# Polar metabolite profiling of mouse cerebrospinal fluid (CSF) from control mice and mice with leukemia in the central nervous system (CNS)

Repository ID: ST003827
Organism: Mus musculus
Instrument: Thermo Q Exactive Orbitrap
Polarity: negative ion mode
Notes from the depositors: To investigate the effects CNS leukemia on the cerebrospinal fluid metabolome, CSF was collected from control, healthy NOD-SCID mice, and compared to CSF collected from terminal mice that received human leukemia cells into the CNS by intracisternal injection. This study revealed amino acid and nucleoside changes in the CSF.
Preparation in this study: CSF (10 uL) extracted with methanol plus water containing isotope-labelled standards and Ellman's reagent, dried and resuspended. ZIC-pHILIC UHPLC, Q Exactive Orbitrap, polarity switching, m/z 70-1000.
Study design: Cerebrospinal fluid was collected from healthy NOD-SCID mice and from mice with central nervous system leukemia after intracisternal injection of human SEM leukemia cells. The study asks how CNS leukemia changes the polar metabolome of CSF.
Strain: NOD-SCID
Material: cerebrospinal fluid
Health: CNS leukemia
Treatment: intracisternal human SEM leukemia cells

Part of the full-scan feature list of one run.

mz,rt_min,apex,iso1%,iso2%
140.978,17.41,8.9e6,-,-
94.981,17.46,8.1e6,-,-
80.012,17.49,1.4e7,-,-
166.957,17.62,3.3e7,-,-
350.870,17.70,1.4e7,-,-
456.835,17.70,8.5e6,-,-
310.878,17.73,1.5e7,4,7
204.913,17.73,1.4e7,-,-
416.842,17.73,1.3e7,5,-
178.934,17.73,8.7e6,-,-
244.906,17.75,1.8e7,-,-
94.981,17.81,1.0e7,-,-
394.966,18.08,3.9e7,15,8
153.997,18.08,1.3e7,-,-
135.030,18.08,9.4e6,-,-
105.019,18.32,9.5e6,-,-
94.981,18.35,9.7e6,-,-
94.981,18.51,9.6e6,-,-
94.981,18.70,1.0e7,-,-
105.019,18.73,1.1e7,-,-
94.981,18.81,9.6e6,-,-
94.981,18.92,9.6e6,-,-
153.997,18.95,1.1e7,-,-
394.966,19.00,3.9e7,17,8
394.966,19.08,4.6e7,-,-
153.997,19.08,1.5e7,-,-
135.030,19.08,1.2e7,-,-
105.019,19.08,1.2e7,-,-
394.966,19.14,4.6e7,16,8
105.019,19.25,1.2e7,-,-
105.019,19.49,1.2e7,-,-
135.030,19.58,9.7e6,-,-
105.019,19.63,1.2e7,-,-
94.981,19.77,9.8e6,-,-
135.030,19.82,9.7e6,-,-
394.966,19.88,1.1e7,15,8
105.019,19.99,1.2e7,-,-
94.981,20.01,9.3e6,-,-
94.981,20.10,9.4e6,-,-
105.019,20.31,1.3e7,-,-
135.030,20.31,1.1e7,-,-
94.981,20.31,9.7e6,-,-
94.981,20.42,9.6e6,-,-
135.030,20.59,1.0e7,-,-
94.981,20.67,9.6e6,-,-
135.030,20.75,1.1e7,-,-
105.019,20.78,1.4e7,-,-
